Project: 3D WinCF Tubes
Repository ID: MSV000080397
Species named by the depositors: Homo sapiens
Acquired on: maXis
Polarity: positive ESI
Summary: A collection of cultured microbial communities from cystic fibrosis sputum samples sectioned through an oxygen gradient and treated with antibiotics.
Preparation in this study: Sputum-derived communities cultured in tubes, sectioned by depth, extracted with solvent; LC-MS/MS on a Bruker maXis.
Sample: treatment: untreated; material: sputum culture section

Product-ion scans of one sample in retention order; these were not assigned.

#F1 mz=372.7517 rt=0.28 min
BEGIN PEAKS
> 112.8965 18
> 114.8923 8
> 158.9207 10
> 159.0275 14
> 164.9283 11
> 170.8613 7
> 174.9004 8
> 180.9033 40
> 184.0721 7
> 186.9167 10
> 193.0505 7
> 196.8783 100
> 198.8779 10
> 212.8548 20
> 236.8769 8
> 238.0624 9
> 240.8522 8
> 254.8352 7
> 255.1889 8
> 256.8383 11
> 260.8455 11
> 338.8210 12
END PEAKS

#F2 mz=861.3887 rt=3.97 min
BEGIN PEAKS
> 187.1089 42
> 198.0484 45
> 211.0450 38
> 229.1245 39
> 245.0351 42
> 437.1961 44
> 492.1357 44
> 507.2299 35
> 661.0834 38
> 664.1280 42
> 687.2763 37
> 691.1590 50
> 701.1872 36
> 718.8890 36
> 736.1534 39
> 780.3162 43
> 800.6988 37
> 821.8570 58
> 856.7250 40
> 857.3826 47
> 859.6192 39
> 861.3873 100
END PEAKS

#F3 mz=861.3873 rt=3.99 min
BEGIN PEAKS
> 198.1154 10
> 204.0943 11
> 206.0157 12
> 337.1193 10
> 501.9248 11
> 581.7683 14
> 610.0568 10
> 705.1348 10
> 722.8593 15
> 735.8616 13
> 744.8185 16
> 764.8560 13
> 786.0343 12
> 811.2569 12
> 843.4132 13
> 845.3410 10
> 850.8985 10
> 851.7859 10
> 852.7028 14
> 858.6281 11
> 859.3638 12
> 861.3820 100
END PEAKS

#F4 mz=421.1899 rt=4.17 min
BEGIN PEAKS
> 56.0878 6
> 81.0710 6
> 109.0864 6
> 110.0707 5
> 111.0732 5
> 134.0137 7
> 134.0367 6
> 163.0087 9
> 173.0496 6
> 189.0241 80
> 190.0256 12
> 191.0558 11
> 204.1994 5
> 207.0338 100
> 208.0385 22
> 225.0433 67
> 226.0482 12
> 227.0464 5
> 229.1439 6
> 243.0568 5
> 253.0877 5
> 323.1224 8
END PEAKS

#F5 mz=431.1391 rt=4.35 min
BEGIN PEAKS
> 54.9266 11
> 105.9862 10
> 121.1039 10
> 123.1160 13
> 131.0020 11
> 133.0191 14
> 137.0150 11
> 143.1006 14
> 171.0743 12
> 190.0268 18
> 202.0943 10
> 202.1225 10
> 206.9612 10
> 207.0327 100
> 224.0287 12
> 225.0445 28
> 228.0424 10
> 279.2383 10
> 280.1026 10
> 281.0696 38
> 282.0717 20
> 299.0877 13
END PEAKS

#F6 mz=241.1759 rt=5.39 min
BEGIN PEAKS
> 57.9839 13
> 95.0275 11
> 116.0520 8
> 118.0651 11
> 120.0454 10
> 130.0713 11
> 144.0846 9
> 146.0598 8
> 148.0340 11
> 158.0614 6
> 158.8646 11
> 158.9473 8
> 159.0688 100
> 160.0728 12
> 172.0766 40
> 173.0824 10
> 182.0910 7
> 184.0765 51
> 185.0839 10
> 198.0848 8
> 228.0786 9
> 239.1402 8
END PEAKS

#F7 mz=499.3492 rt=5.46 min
BEGIN PEAKS
> 100.0747 13
> 136.9335 9
> 140.0001 10
> 145.0979 14
> 162.0497 10
> 184.0718 100
> 199.1491 9
> 222.1077 9
> 225.0414 10
> 250.8126 10
> 255.0584 10
> 255.0965 10
> 260.9814 10
> 281.0015 20
> 299.1976 9
> 327.0172 9
> 336.9883 11
> 343.1873 12
> 361.2270 14
> 364.9427 10
> 376.9835 12
> 393.9596 10
END PEAKS

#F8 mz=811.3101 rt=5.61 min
BEGIN PEAKS
> 52.9283 10
> 175.0284 8
> 184.0761 7
> 257.7581 9
> 337.2335 9
> 359.7519 8
> 362.9601 7
> 368.1899 8
> 374.1950 9
> 378.2550 8
> 414.2586 8
> 425.1365 100
> 426.1328 28
> 426.2308 8
> 427.1346 20
> 459.2941 7
> 503.1956 7
> 549.5480 9
> 553.6657 9
> 586.1213 7
> 659.1227 8
> 759.8846 8
END PEAKS

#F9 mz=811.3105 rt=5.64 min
BEGIN PEAKS
> 133.0835 3
> 135.0006 3
> 184.0734 6
> 276.1779 3
> 277.2294 3
> 284.2738 3
> 368.0298 2
> 372.7123 3
> 409.1663 6
> 410.1650 4
> 425.1382 100
> 426.0380 3
> 426.1392 27
> 427.1396 12
> 428.1373 5
> 443.0474 4
> 453.1931 3
> 466.1873 3
> 534.0573 3
> 601.0134 3
> 668.4233 3
> 703.1948 3
END PEAKS

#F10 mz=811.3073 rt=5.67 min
BEGIN PEAKS
> 125.0025 2
> 274.1069 3
> 306.9078 2
> 350.9087 2
> 359.2165 2
> 370.2140 2
> 425.1372 100
> 426.1423 29
> 427.1388 12
> 428.0093 2
> 428.1359 3
> 429.1328 2
END PEAKS

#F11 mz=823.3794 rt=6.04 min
BEGIN PEAKS
> 85.1079 12
> 149.0175 11
> 177.0538 15
> 184.0702 11
> 194.0183 12
> 283.8714 11
> 331.2586 14
> 357.8049 11
> 371.1285 13
> 396.9366 11
> 409.1776 15
> 410.1803 12
> 437.1930 100
> 437.2476 11
> 438.1992 18
> 440.1895 11
> 467.2345 13
> 499.3365 11
> 540.2762 11
> 616.9206 14
> 715.2586 12
> 741.3130 12
END PEAKS

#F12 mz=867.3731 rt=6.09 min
BEGIN PEAKS
> 116.0776 4
> 163.1523 4
> 164.9294 5
> 228.1444 4
> 255.0711 4
> 335.2172 4
> 404.4487 4
> 435.4351 4
> 437.1897 15
> 440.2058 4
> 451.7373 5
> 453.1677 100
> 453.2451 4
> 454.1714 27
> 454.2293 4
> 455.1701 9
> 480.2396 4
> 603.5226 4
> 652.1738 4
> 669.1262 4
> 700.8654 4
> 711.4088 4
END PEAKS

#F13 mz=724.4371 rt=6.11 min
BEGIN PEAKS
> 110.0706 4
> 178.0786 5
> 184.1700 4
> 195.0216 6
> 214.9378 4
> 288.2585 4
> 313.3266 4
> 314.3274 5
> 328.9070 5
> 339.2910 5
> 437.1916 100
> 438.2007 25
> 439.1993 14
> 496.2047 5
> 508.1248 4
> 520.9257 5
> 535.4026 5
> 548.0052 5
> 554.2819 4
> 575.0366 5
> 666.4751 8
> 668.8790 4
END PEAKS

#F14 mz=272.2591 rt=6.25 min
BEGIN PEAKS
> 95.0874 12
> 109.0594 10
> 109.1030 10
> 120.0474 13
> 130.0644 25
> 159.0674 80
> 160.0710 12
> 160.9054 11
> 161.0719 14
> 168.0781 17
> 169.0833 10
> 172.0759 100
> 173.0790 16
> 174.0904 11
> 177.0325 10
> 179.0855 11
> 184.0778 32
> 185.0822 33
> 186.0886 14
> 214.9263 12
> 218.8286 10
> 226.2570 11
END PEAKS

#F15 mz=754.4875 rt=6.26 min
BEGIN PEAKS
> 132.9893 12
> 140.1412 12
> 158.0837 12
> 184.0740 45
> 284.2263 12
> 293.9804 12
> 303.1234 13
> 337.2293 29
> 353.2133 12
> 358.2034 15
> 435.1987 13
> 437.1922 100
> 438.1994 36
> 439.1956 14
> 511.2711 12
> 512.8770 12
> 574.2126 15
> 631.2866 12
> 653.2454 14
> 693.0985 13
> 710.0840 12
> 725.1431 12
END PEAKS

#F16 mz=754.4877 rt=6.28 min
BEGIN PEAKS
> 120.0061 10
> 148.0315 10
> 184.0750 22
> 204.0856 10
> 241.0558 9
> 281.1316 10
> 300.8333 10
> 335.2429 8
> 335.2683 11
> 351.0351 10
> 351.2437 10
> 407.1559 10
> 422.2505 8
> 426.0579 8
> 437.1947 100
> 437.2612 19
> 438.2010 19
> 456.2440 9
> 502.1610 9
> 625.0045 9
> 634.4874 9
> 682.2095 9
END PEAKS

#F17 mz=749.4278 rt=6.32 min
BEGIN PEAKS
> 115.0414 9
> 118.9198 7
> 184.0710 12
> 266.2750 9
> 303.1134 10
> 329.1565 8
> 335.2198 23
> 337.2330 17
> 339.1380 8
> 343.7883 8
> 355.2679 8
> 425.9393 8
> 437.0591 7
> 437.1956 100
> 438.2014 14
> 448.9370 8
> 458.0083 8
> 501.1375 7
> 531.0568 7
> 551.2407 8
> 577.5192 10
> 605.5468 9
END PEAKS

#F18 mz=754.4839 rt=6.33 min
BEGIN PEAKS
> 59.0636 11
> 135.0006 11
> 144.0655 10
> 155.0123 9
> 155.1138 10
> 184.0759 33
> 231.1178 10
> 241.1888 11
> 343.1325 10
> 355.9276 13
> 375.0067 13
> 436.1323 14
> 437.1949 100
> 438.1864 30
> 439.2009 16
> 439.2728 11
> 455.2854 10
> 473.2308 10
> 521.0675 10
> 572.1622 10
> 583.1411 10
> 671.2938 10
END PEAKS

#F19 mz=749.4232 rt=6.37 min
BEGIN PEAKS
> 119.0801 11
> 184.0810 9
> 185.0749 9
> 186.0741 9
> 204.9157 8
> 231.0992 8
> 299.2594 9
> 334.1770 9
> 335.2191 25
> 336.1385 9
> 336.2187 10
> 337.1109 17
> 337.2438 9
> 437.1934 100
> 438.1976 37
> 438.2747 9
> 489.1276 9
> 499.0707 8
> 529.2707 9
> 558.2014 9
> 605.5383 8
> 670.2525 9
END PEAKS

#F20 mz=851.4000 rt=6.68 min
BEGIN PEAKS
> 116.9618 7
> 133.0857 7
> 134.0690 7
> 162.0600 10
> 185.0698 7
> 185.1401 9
> 234.1709 8
> 298.1227 10
> 314.1553 8
> 339.2866 12
> 385.9054 10
> 417.9036 10
> 437.1938 100
> 438.1967 18
> 438.2566 8
> 440.7654 8
> 452.1688 8
> 555.1818 8
> 631.2822 7
> 648.5093 8
> 670.6498 7
> 759.6484 8
END PEAKS

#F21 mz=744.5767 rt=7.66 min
BEGIN PEAKS
> 98.1097 9
> 123.1159 9
> 125.0045 9
> 136.9358 8
> 137.1289 8
> 149.1363 10
> 173.1396 9
> 184.0731 100
> 185.0764 9
> 221.1370 8
> 306.2750 14
> 375.2408 8
> 421.2785 8
> 450.1245 9
> 559.6159 8
> 561.4844 8
> 575.4943 9
> 601.5166 12
> 602.5319 13
> 603.5383 25
> 605.5386 8
> 698.4779 9
END PEAKS

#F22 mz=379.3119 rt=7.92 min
BEGIN PEAKS
> 101.0617 6
> 105.0062 5
> 135.0907 5
> 137.0873 4
> 169.0809 11
> 170.9731 5
> 182.0849 21
> 183.0872 6
> 184.0868 5
> 185.2375 8
> 196.0923 7
> 199.1073 6
> 203.0649 6
> 209.1089 5
> 213.0888 5
> 264.2612 6
> 319.1642 5
> 321.2304 6
> 323.2327 5
> 337.2005 5
> 343.2320 6
> 379.3104 100
END PEAKS

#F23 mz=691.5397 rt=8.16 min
BEGIN PEAKS
> 137.0944 11
> 182.1528 12
> 184.0750 40
> 184.0977 12
> 245.1132 12
> 276.1218 11
> 302.8161 12
> 517.3129 10
> 518.2402 13
> 542.3397 11
> 545.2925 10
> 547.1555 13
> 547.3276 10
> 547.4778 18
> 548.4813 21
> 550.5199 100
> 551.5261 43
> 552.5302 12
> 555.5698 10
> 587.9131 11
> 599.5183 14
> 601.2669 10
END PEAKS

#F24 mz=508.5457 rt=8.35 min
BEGIN PEAKS
> 109.1073 11
> 138.0572 12
> 171.1160 14
> 180.9046 13
> 210.1795 11
> 217.0856 10
> 219.0612 14
> 226.1075 11
> 254.1389 13
> 256.2654 18
> 257.2714 11
> 314.1905 12
> 322.1898 10
> 342.2529 13
> 373.2136 13
> 374.1947 13
> 427.3311 10
> 430.2825 11
> 451.3346 24
> 459.2256 11
> 469.3640 10
> 508.5443 100
END PEAKS

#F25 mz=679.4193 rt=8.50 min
BEGIN PEAKS
> 123.8695 3
> 149.0274 4
> 159.0752 4
> 173.0746 3
> 184.0733 9
> 219.1867 3
> 267.1222 4
> 269.1405 4
> 301.1785 3
> 302.1038 3
> 315.1569 3
> 323.1838 6
> 324.1850 14
> 325.1918 3
> 379.1796 4
> 527.3048 3
> 527.3621 4
> 537.4889 6
> 538.5110 5
> 539.5272 4
> 609.4099 3
> 679.4199 100
END PEAKS

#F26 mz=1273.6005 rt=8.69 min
BEGIN PEAKS
> 140.0753 2
> 335.3154 2
> 514.3680 2
> 528.2786 3
> 581.2387 11
> 582.2413 7
> 619.2081 2
> 633.4523 2
> 634.9659 3
> 637.3049 100
> 637.3815 5
> 637.4164 3
> 637.9818 3
> 638.3082 36
> 639.3113 10
> 639.4053 3
> 639.4587 5
> 639.5190 4
> 640.3066 7
> 783.5726 3
> 808.5637 2
> 1273.6133 5
END PEAKS

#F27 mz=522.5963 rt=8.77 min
BEGIN PEAKS
> 77.9760 8
> 118.0909 10
> 125.0313 8
> 155.0097 12
> 184.0745 8
> 189.0854 11
> 199.1520 11
> 228.1085 10
> 264.3162 11
> 311.2867 8
> 359.3444 8
> 376.1621 8
> 393.4077 11
> 397.0236 8
> 408.1834 8
> 425.4002 14
> 446.3458 8
> 466.3540 8
> 477.3387 8
> 505.3556 8
> 513.4357 11
> 522.5958 100
END PEAKS

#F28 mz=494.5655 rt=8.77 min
BEGIN PEAKS
> 123.1161 10
> 125.0025 10
> 126.1006 9
> 133.0879 10
> 136.1137 9
> 169.1454 9
> 184.0722 15
> 188.1081 8
> 200.2082 8
> 213.1756 8
> 221.1904 8
> 236.1278 13
> 242.2827 10
> 248.1628 8
> 286.3047 10
> 309.1066 10
> 315.3260 9
> 351.0910 8
> 352.0526 8
> 420.2555 8
> 492.3163 9
> 494.5645 100
END PEAKS

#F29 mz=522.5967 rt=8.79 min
BEGIN PEAKS
> 98.9841 8
> 112.1115 8
> 113.0755 10
> 121.0690 13
> 123.0456 8
> 136.0813 9
> 151.1461 9
> 159.0827 8
> 166.1189 8
> 184.0760 8
> 209.8114 7
> 221.0665 9
> 236.1646 8
> 240.1372 8
> 242.2829 9
> 256.1584 8
> 271.3102 9
> 282.0826 10
> 380.3222 8
> 465.2303 8
> 484.4095 10
> 522.5966 100
END PEAKS

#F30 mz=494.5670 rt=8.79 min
BEGIN PEAKS
> 102.0860 9
> 120.0824 9
> 184.0705 20
> 191.0863 8
> 211.9644 9
> 218.1707 9
> 234.1832 8
> 240.0849 10
> 248.1160 8
> 251.0460 16
> 252.1212 9
> 253.0564 11
> 259.0778 10
> 264.2774 9
> 298.1708 10
> 345.2088 11
> 377.3932 10
> 417.2497 10
> 473.3778 11
> 492.4036 8
> 492.5461 9
> 494.5659 100
END PEAKS

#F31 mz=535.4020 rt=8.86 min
BEGIN PEAKS
> 89.0645 8
> 111.1139 6
> 124.0818 7
> 133.0844 10
> 135.1068 6
> 146.0982 6
> 152.0516 6
> 166.0881 7
> 177.1199 6
> 178.1187 6
> 210.1190 6
> 216.0693 6
> 264.1415 6
> 264.2643 6
> 281.2858 9
> 366.3705 23
> 397.3665 100
> 398.3715 9
> 399.3005 6
> 515.3339 7
> 520.3784 7
> 535.3990 7
END PEAKS

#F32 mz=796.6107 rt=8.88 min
BEGIN PEAKS
> 81.0424 5
> 86.0992 5
> 146.9861 9
> 165.8550 5
> 177.1252 5
> 184.0729 100
> 185.0763 12
> 250.1815 10
> 313.2749 6
> 336.0551 5
> 360.1551 6
> 376.2469 6
> 401.3089 6
> 459.2468 6
> 588.5457 7
> 604.5411 6
> 621.4861 6
> 736.4661 6
> 737.4766 7
> 794.5838 5
> 794.6871 5
> 796.6128 5
END PEAKS

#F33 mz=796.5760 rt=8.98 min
BEGIN PEAKS
> 124.9999 9
> 146.9823 18
> 184.0732 100
> 185.0775 9
> 194.9999 14
> 220.1601 6
> 236.1586 10
> 248.1631 6
> 250.1819 6
> 266.1733 7
> 613.4852 6
> 614.5036 9
> 625.5201 6
> 734.4924 7
> 735.5184 11
> 736.5117 8
> 737.4849 10
> 739.4778 7
> 793.5845 9
> 794.5808 13
> 794.6353 7
> 796.5656 20
END PEAKS

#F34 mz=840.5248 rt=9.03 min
BEGIN PEAKS
> 82.9431 9
> 146.9775 7
> 178.1265 8
> 184.0726 100
> 185.0755 15
> 229.1513 8
> 577.5155 15
> 578.5309 9
> 655.6163 11
> 723.4956 8
> 778.6050 13
> 779.6391 9
> 781.4930 13
> 782.5024 8
> 782.5703 26
> 783.5555 20
> 785.5575 9
> 837.5950 12
> 838.5164 9
> 838.6027 10
> 838.6240 10
> 838.6404 11
END PEAKS

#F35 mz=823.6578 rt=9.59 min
BEGIN PEAKS
> 120.0913 4
> 146.9814 5
> 161.1127 4
> 184.0732 37
> 185.0771 7
> 202.0834 4
> 305.9777 6
> 374.7223 4
> 401.3455 4
> 423.3233 100
> 424.3279 41
> 425.3391 6
> 427.1961 4
> 441.3329 25
> 442.3395 10
> 565.5302 4
> 565.5632 4
> 566.5489 4
> 763.4969 6
> 819.6123 5
> 820.6034 5
> 820.6527 4
END PEAKS

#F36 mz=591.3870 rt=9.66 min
BEGIN PEAKS
> 114.8602 10
> 120.0825 12
> 184.0724 11
> 207.9894 10
> 222.1259 10
> 236.1617 9
> 238.1944 12
> 253.9046 9
> 271.2415 11
> 281.1720 10
> 300.1789 10
> 309.1967 10
> 309.3401 11
> 310.3103 12
> 314.2823 10
> 437.2546 11
> 479.2672 26
> 519.2904 12
> 528.4490 10
> 530.3608 11
> 588.5395 20
> 591.3881 100
END PEAKS

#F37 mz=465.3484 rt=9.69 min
BEGIN PEAKS
> 121.0888 15
> 132.0992 14
> 135.0722 14
> 140.0685 15
> 179.0752 12
> 190.0832 23
> 251.1941 14
> 277.1201 13
> 279.1221 12
> 321.3449 13
> 322.2721 13
> 327.3069 15
> 359.2016 12
> 376.2704 20
> 377.2961 100
> 378.3020 18
> 379.2260 14
> 405.2904 69
> 406.2895 36
> 423.3021 19
> 424.3017 18
> 463.4143 13
END PEAKS

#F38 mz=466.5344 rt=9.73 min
BEGIN PEAKS
> 85.1005 10
> 121.1018 11
> 133.0880 13
> 134.0851 11
> 136.1113 14
> 137.0895 10
> 150.0895 11
> 182.1144 21
> 184.0711 12
> 218.1060 10
> 228.1220 15
> 240.2696 11
> 244.1522 11
> 326.3022 13
> 354.0921 13
> 367.6748 10
> 377.2945 18
> 382.1385 10
> 406.3182 9
> 421.3117 9
> 464.4268 23
> 466.5340 100
END PEAKS

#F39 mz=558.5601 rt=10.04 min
BEGIN PEAKS
> 109.1055 70
> 131.0756 67
> 166.0885 49
> 205.1015 56
> 229.1160 50
> 237.1131 53
> 240.2733 68
> 258.2215 60
> 282.0364 70
> 294.3053 52
> 297.2782 78
> 311.2910 61
> 375.2153 51
> 384.3537 65
> 451.2995 68
> 515.3758 59
> 517.3859 51
> 519.4000 54
> 520.4153 59
> 555.3705 67
> 556.5853 82
> 558.5567 100
END PEAKS

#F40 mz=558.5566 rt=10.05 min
BEGIN PEAKS
> 120.0520 49
> 120.0825 39
> 124.0842 34
> 132.1015 34
> 133.1019 42
> 171.1370 38
> 215.1366 37
> 222.1467 34
> 243.1316 37
> 248.2352 34
> 252.7340 39
> 265.2705 39
> 266.1616 44
> 312.2910 32
> 334.3159 52
> 378.2783 32
> 399.3287 49
> 469.2438 34
> 501.3380 37
> 513.4318 37
> 555.3369 34
> 558.5558 100
END PEAKS

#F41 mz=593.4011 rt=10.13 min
BEGIN PEAKS
> 97.1044 12
> 108.0633 11
> 145.0860 12
> 184.0728 23
> 195.0607 13
> 201.1421 12
> 211.0594 12
> 213.0742 22
> 277.2291 15
> 289.1642 13
> 310.3147 19
> 315.2167 15
> 326.2703 13
> 405.1770 12
> 421.2553 20
> 477.3172 11
> 479.2582 18
> 533.3800 28
> 536.4067 11
> 591.3900 29
> 591.5668 28
> 593.3989 100
END PEAKS

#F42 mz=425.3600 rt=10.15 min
BEGIN PEAKS
> 130.0646 14
> 149.0468 10
> 160.0746 14
> 170.1580 8
> 184.8914 8
> 217.1560 14
> 219.1143 9
> 226.2541 15
> 227.1580 7
> 228.2288 7
> 228.9923 11
> 256.0345 11
> 264.2807 10
> 294.1650 11
> 307.2807 10
> 308.3479 8
> 343.1137 7
> 365.3233 11
> 380.4231 10
> 422.3873 17
> 423.3833 7
> 425.3609 100
END PEAKS

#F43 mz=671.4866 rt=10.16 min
BEGIN PEAKS
> 79.0594 12
> 101.0684 12
> 133.0583 16
> 135.1207 14
> 152.0787 13
> 173.1713 13
> 184.0680 12
> 218.2030 12
> 233.0803 18
> 278.2530 13
> 294.1402 18
> 306.2050 12
> 333.2009 24
> 335.2192 28
> 337.2737 12
> 350.3059 13
> 417.4894 13
> 421.2590 14
> 460.3896 13
> 614.4463 13
> 669.4905 15
> 671.4808 100
END PEAKS

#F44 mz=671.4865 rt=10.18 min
BEGIN PEAKS
> 109.1014 11
> 156.1110 13
> 164.1065 11
> 165.1369 11
> 217.1331 11
> 227.1555 12
> 233.8858 11
> 250.1970 12
> 276.1685 12
> 281.1393 14
> 289.2158 12
> 311.2527 12
> 312.2670 12
> 320.3345 15
> 341.2948 12
> 571.3699 12
> 614.5056 11
> 616.5079 16
> 617.5152 16
> 669.4703 27
> 669.6124 14
> 671.4871 100
END PEAKS

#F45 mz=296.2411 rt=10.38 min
BEGIN PEAKS
> 87.0425 10
> 99.0118 13
> 112.0203 21
> 113.0292 12
> 126.0337 8
> 171.0722 9
> 176.0765 9
> 181.0945 10
> 196.1062 8
> 197.0956 12
> 199.0736 8
> 208.0868 9
> 211.1057 9
> 214.0910 11
> 214.1180 11
> 239.1310 10
> 241.1239 11
> 270.9533 13
> 281.1518 9
> 294.1887 10
> 294.2842 14
> 296.2420 100
END PEAKS

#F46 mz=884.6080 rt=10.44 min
BEGIN PEAKS
> 132.1061 14
> 142.0826 13
> 184.0734 19
> 200.1073 13
> 207.1303 11
> 226.9005 11
> 261.0751 14
> 305.9835 42
> 306.0381 11
> 307.0807 11
> 331.1541 12
> 394.1893 11
> 534.3007 13
> 577.5176 10
> 626.3231 11
> 713.2885 11
> 849.5089 16
> 881.4670 19
> 882.2936 11
> 882.5475 14
> 882.6921 14
> 884.6077 100
END PEAKS

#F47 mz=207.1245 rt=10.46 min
BEGIN PEAKS
> 83.0681 13
> 95.0623 16
> 97.0730 11
> 105.0449 12
> 107.0572 13
> 113.1198 15
> 121.0690 13
> 122.0860 8
> 123.0918 17
> 124.0863 14
> 129.0441 11
> 134.0897 10
> 138.8173 10
> 147.0947 8
> 148.0880 8
> 149.8973 10
> 149.9801 8
> 150.0650 100
> 159.0926 8
> 161.0871 15
> 175.0861 13
> 180.1087 13
END PEAKS

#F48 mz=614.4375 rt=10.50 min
BEGIN PEAKS
> 123.1356 13
> 139.1145 11
> 148.0844 12
> 149.0876 11
> 177.1274 11
> 192.1396 11
> 200.2106 11
> 227.1273 15
> 249.1465 11
> 262.2543 11
> 299.3141 11
> 310.3118 14
> 390.1880 16
> 449.3063 11
> 495.3725 11
> 502.3110 28
> 503.3207 23
> 504.3211 11
> 514.5974 12
> 558.3793 11
> 612.2966 12
> 614.4394 100
END PEAKS

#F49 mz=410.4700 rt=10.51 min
BEGIN PEAKS
> 101.0693 10
> 103.9453 14
> 104.0122 16
> 125.0177 14
> 134.0687 13
> 149.1046 13
> 162.0469 12
> 184.0701 11
> 184.1046 14
> 185.0747 9
> 186.2204 10
> 188.0695 12
> 204.1308 11
> 213.1113 11
> 216.9240 12
> 267.0533 11
> 351.1759 13
> 393.1151 11
> 408.2708 12
> 408.3514 11
> 408.4507 12
> 410.4697 100
END PEAKS

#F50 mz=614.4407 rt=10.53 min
BEGIN PEAKS
> 86.1084 10
> 119.0868 8
> 157.0234 8
> 162.0777 9
> 174.0723 9
> 189.1074 9
> 205.1479 10
> 249.0656 8
> 251.1373 8
> 255.2206 8
> 275.2468 8
> 283.2756 8
> 291.1552 8
> 339.2989 9
> 390.1902 14
> 501.6936 8
> 502.3150 50
> 503.3168 18
> 559.5228 10
> 612.5294 10
> 612.6396 10
> 614.4392 100
END PEAKS

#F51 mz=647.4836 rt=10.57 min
BEGIN PEAKS
> 113.1031 5
> 130.0920 5
> 177.1097 6
> 313.2665 6
> 316.2946 6
> 335.2188 13
> 337.2217 9
> 341.2871 5
> 346.2627 6
> 347.2362 6
> 363.1726 6
> 389.2365 6
> 391.2443 5
> 507.3697 6
> 509.4808 6
> 517.3124 9
> 535.3278 9
> 539.3906 5
> 560.8506 6
> 644.4924 6
> 645.4622 27
> 647.4843 100
END PEAKS

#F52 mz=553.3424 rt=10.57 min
BEGIN PEAKS
> 99.8524 12
> 106.0479 10
> 112.0717 12
> 125.1339 11
> 138.0527 11
> 144.1039 14
> 254.2814 10
> 273.1768 11
> 282.3176 23
> 296.2488 18
> 346.1333 11
> 385.1529 11
> 441.2183 21
> 442.2218 12
> 492.5733 12
> 497.2770 100
> 498.2857 24
> 499.2841 25
> 508.5702 18
> 550.3878 11
> 550.6291 76
> 551.6329 46
END PEAKS

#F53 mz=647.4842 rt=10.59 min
BEGIN PEAKS
> 118.0869 8
> 125.1005 8
> 184.0736 10
> 220.8126 8
> 255.2306 9
> 277.1402 8
> 283.2259 9
> 311.2557 8
> 313.2732 9
> 333.2048 11
> 335.2252 13
> 337.2744 11
> 363.1707 9
> 389.2419 10
> 405.1879 8
> 522.2849 8
> 525.0870 8
> 551.5867 9
> 591.4952 17
> 644.7243 8
> 645.4710 22
> 647.4803 100
END PEAKS

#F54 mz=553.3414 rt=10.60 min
BEGIN PEAKS
> 133.0905 11
> 254.2787 12
> 283.3195 15
> 296.2657 12
> 296.2966 11
> 333.2230 11
> 365.1740 13
> 441.2151 32
> 468.4001 11
> 494.5740 13
> 496.4189 13
> 497.1145 13
> 497.2818 100
> 498.2798 27
> 498.3321 12
> 499.2812 22
> 511.3893 15
> 534.5695 15
> 550.6271 94
> 550.6743 19
> 551.4933 17
> 551.6309 41
END PEAKS

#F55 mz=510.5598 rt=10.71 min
BEGIN PEAKS
> 227.1938 8
> 254.2881 8
> 255.2841 12
> 256.2625 12
> 257.2718 10
> 258.2761 9
> 259.2787 9
> 270.3135 12
> 282.3158 23
> 283.3258 9
> 284.2956 12
> 286.3117 10
> 309.1790 12
> 318.7924 10
> 340.3065 8
> 369.8927 11
> 450.3572 10
> 454.2254 9
> 466.7534 8
> 492.5490 27
> 508.5749 90
> 510.5596 100
END PEAKS

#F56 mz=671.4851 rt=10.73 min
BEGIN PEAKS
> 80.9547 32
> 81.0692 33
> 119.0846 33
> 156.1105 31
> 185.1455 32
> 205.0839 36
> 214.1637 39
> 227.9795 32
> 249.1503 31
> 264.2708 29
> 276.2073 33
> 283.2689 32
> 329.3078 31
> 379.2877 32
> 522.5884 32
> 533.3794 30
> 569.3488 31
> 653.4492 31
> 658.3467 37
> 668.6089 30
> 669.5751 35
> 671.4873 100
END PEAKS

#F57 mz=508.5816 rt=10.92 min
BEGIN PEAKS
> 151.1169 6
> 168.1699 6
> 250.2501 5
> 254.2851 9
> 256.2613 11
> 256.2955 12
> 258.2916 5
> 262.9544 5
> 268.0558 7
> 268.3033 9
> 281.2122 5
> 282.3077 5
> 283.3229 5
> 295.0933 5
> 334.8797 5
> 379.3231 5
> 426.1941 6
> 471.3413 6
> 492.5539 9
> 506.5398 5
> 506.8815 5
> 508.5801 100
END PEAKS

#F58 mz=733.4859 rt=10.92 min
BEGIN PEAKS
> 80.9477 7
> 131.9007 8
> 161.0950 7
> 184.0749 42
> 194.1377 7
> 206.1217 7
> 234.9537 8
> 239.0849 8
> 279.0901 12
> 297.0971 18
> 331.1723 8
> 353.1618 12
> 489.1247 7
> 618.3918 7
> 621.3619 8
> 673.4659 12
> 674.4783 9
> 700.2411 7
> 715.4990 7
> 730.5245 9
> 731.5296 13
> 733.4861 100
END PEAKS

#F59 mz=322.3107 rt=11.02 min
BEGIN PEAKS
> 97.0541 16
> 107.0490 9
> 110.0608 27
> 117.0607 12
> 121.0646 6
> 150.0824 7
> 154.1225 6
> 155.8548 6
> 158.1463 9
> 167.0682 9
> 176.0923 8
> 178.1544 8
> 184.1002 6
> 212.0975 7
> 213.1090 7
> 214.1198 9
> 263.0701 8
> 263.1346 6
> 273.1271 7
> 311.0729 9
> 320.1659 17
> 322.3098 100
END PEAKS

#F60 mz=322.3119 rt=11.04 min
BEGIN PEAKS
> 96.0786 7
> 97.0485 12
> 109.0968 8
> 110.0686 9
> 127.0398 10
> 137.9240 10
> 177.0167 10
> 184.8885 7
> 201.0501 11
> 213.1141 10
> 221.1668 9
> 236.1064 8
> 237.1522 7
> 238.1236 7
> 247.1680 14
> 253.1289 10
> 264.1319 8
> 279.1458 14
> 282.1257 9
> 294.1817 8
> 320.1746 8
> 322.3091 100
END PEAKS

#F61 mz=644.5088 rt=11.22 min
BEGIN PEAKS
> 144.0825 42
> 153.0570 64
> 155.1809 43
> 157.0836 44
> 166.0629 41
> 168.1134 38
> 179.0782 39
> 207.0934 38
> 211.0646 66
> 213.0782 100
> 213.1182 40
> 215.0991 41
> 253.0688 37
> 275.1024 41
> 363.1747 37
> 370.3220 37
> 433.3120 40
> 535.3253 69
> 536.3321 45
> 588.5313 42
> 641.5109 56
> 642.4738 53
END PEAKS

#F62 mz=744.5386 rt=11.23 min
BEGIN PEAKS
> 105.0694 9
> 107.9662 16
> 173.0431 11
> 184.0730 43
> 205.0885 14
> 215.0723 10
> 223.1014 22
> 233.0800 16
> 251.0932 47
> 252.0999 10
> 269.1022 100
> 270.1070 40
> 329.3115 9
> 381.2210 42
> 603.5321 31
> 604.5350 29
> 615.4882 10
> 632.4966 10
> 687.4807 23
> 691.5250 10
> 742.5208 23
> 744.5378 69
END PEAKS

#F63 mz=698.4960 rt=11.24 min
BEGIN PEAKS
> 97.1044 14
> 103.0558 13
> 119.0856 100
> 121.0646 13
> 122.1124 14
> 184.0726 36
> 252.1464 12
> 295.2227 11
> 310.3056 12
> 338.2087 11
> 404.3053 12
> 414.3555 15
> 602.6417 13
> 621.3774 11
> 629.4826 28
> 631.5133 19
> 632.5716 11
> 677.7211 11
> 681.4791 12
> 682.4858 17
> 695.5368 15
> 695.6271 21
END PEAKS
